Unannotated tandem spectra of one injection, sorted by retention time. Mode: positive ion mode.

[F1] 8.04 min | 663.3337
mass/charge	RA
543.3907	9
661.3829	5
663.3335	100

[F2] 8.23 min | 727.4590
mass/charge	RA
385.1667	5
727.4571	100

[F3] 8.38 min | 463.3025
mass/charge	RA
133.0887	2
144.0792	2
215.0816	2
333.1868	2
337.1622	4
377.1957	4
379.1617	2
385.1751	2
397.1725	4
415.1807	5
419.2304	2
433.1917	6
434.1964	2
451.1984	5
463.3008	100

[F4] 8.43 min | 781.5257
mass/charge	RA
781.5234	100

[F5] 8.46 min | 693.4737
mass/charge	RA
693.4744	100

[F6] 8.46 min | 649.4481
mass/charge	RA
649.4493	100

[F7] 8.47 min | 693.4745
mass/charge	RA
693.4747	100
693.9633	1

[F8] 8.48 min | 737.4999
mass/charge	RA
737.4979	100

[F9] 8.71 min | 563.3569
mass/charge	RA
144.0781	5
333.1903	7
377.2153	8
561.3945	56
563.3564	100

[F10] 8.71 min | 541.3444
mass/charge	RA
133.0864	4
144.0779	5
177.1109	6
333.1894	6
340.3174	6
341.3183	3
377.2158	5
538.8342	4
541.3418	100

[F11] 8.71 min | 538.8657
mass/charge	RA
133.0867	100
144.0805	39
166.0910	33
177.1128	65
221.1432	33
333.1925	38
340.3223	58
378.2175	42
525.2856	44

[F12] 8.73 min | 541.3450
mass/charge	RA
133.0859	9
144.0764	5
177.1126	7
333.1890	4
377.2179	6
538.8336	5
541.3438	100

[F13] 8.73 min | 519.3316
mass/charge	RA
133.0854	7
177.1108	6
377.2155	3
399.2809	3
517.3721	33
519.3305	100

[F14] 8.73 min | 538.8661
mass/charge	RA
133.0863	100
166.0920	51
177.1107	53
221.1347	40
333.1882	69

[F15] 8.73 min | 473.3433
mass/charge	RA
473.3445	100

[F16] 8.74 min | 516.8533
mass/charge	RA
127.1472	27
133.0856	100
144.0770	27
177.1128	42
188.1032	39
221.1406	48
333.1947	43
377.2104	72

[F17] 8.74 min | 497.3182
mass/charge	RA
133.0842	7
177.1150	8
427.2062	8
497.3182	100

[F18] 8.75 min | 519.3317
mass/charge	RA
144.0790	8
160.9758	3
166.0893	4
177.1139	5
333.1902	5
377.2083	6
421.2380	4
516.3204	6
516.8246	4
517.3718	20
519.3301	100

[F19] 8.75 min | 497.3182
mass/charge	RA
133.0873	5
144.0782	10
177.1110	5
377.2179	5
481.2624	4
495.3104	3
497.3185	100

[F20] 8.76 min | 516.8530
mass/charge	RA
133.0862	100
144.0765	59
166.0966	41
177.1127	46
333.1880	56
375.2189	47
377.2133	36

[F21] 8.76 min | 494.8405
mass/charge	RA
133.0863	83
144.0752	63
166.0902	48
177.1137	100
289.1619	37
333.1920	54
377.2138	96
427.2064	65
472.2971	37
481.2609	63

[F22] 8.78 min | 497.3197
mass/charge	RA
133.0861	13
144.0750	7
166.0940	4
177.1137	9
333.1909	4
377.2177	8
427.2159	4
494.3009	5
494.8123	5
497.3178	100

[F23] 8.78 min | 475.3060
mass/charge	RA
133.0847	5
144.0778	5
166.0912	4
333.1866	5
399.2649	3
472.2961	6
472.8022	3
473.2982	5
473.3437	16
473.7932	4
475.3058	100

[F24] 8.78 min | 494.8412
mass/charge	RA
133.0860	88
144.0750	61
177.1141	100
289.1491	44
333.1785	43
377.2209	78
427.2069	48
472.2967	48
481.2614	67

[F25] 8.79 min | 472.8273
mass/charge	RA
133.0868	87
144.0785	92
166.0865	56
177.1111	100
221.1361	63
289.1634	54
333.1917	50
375.1987	36
377.2173	37
419.2294	39

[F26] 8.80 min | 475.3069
mass/charge	RA
133.0843	6
144.0777	5
177.1137	9
289.1624	4
333.1856	6
377.2102	4
472.8012	5
473.3450	18
475.3058	100

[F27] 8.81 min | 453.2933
mass/charge	RA
450.2822	4
450.7913	3
453.2918	100

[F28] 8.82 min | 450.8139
mass/charge	RA
133.0857	80
177.1136	86
221.1373	94
333.1855	73
377.2208	82
428.2657	100
437.2376	67

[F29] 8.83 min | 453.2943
mass/charge	RA
133.0859	12
177.1135	7
450.2819	5
450.7789	6
451.2858	13
453.2933	100

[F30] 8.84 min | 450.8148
mass/charge	RA
133.0887	80
177.1126	100
277.0931	86
333.1896	95
369.3047	89
377.2147	100

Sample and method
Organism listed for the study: Homo sapiens
Acquired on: maXis
Material: child mattress dust
Health: no asthma
Title: Mattress Dust
Tags: asthma
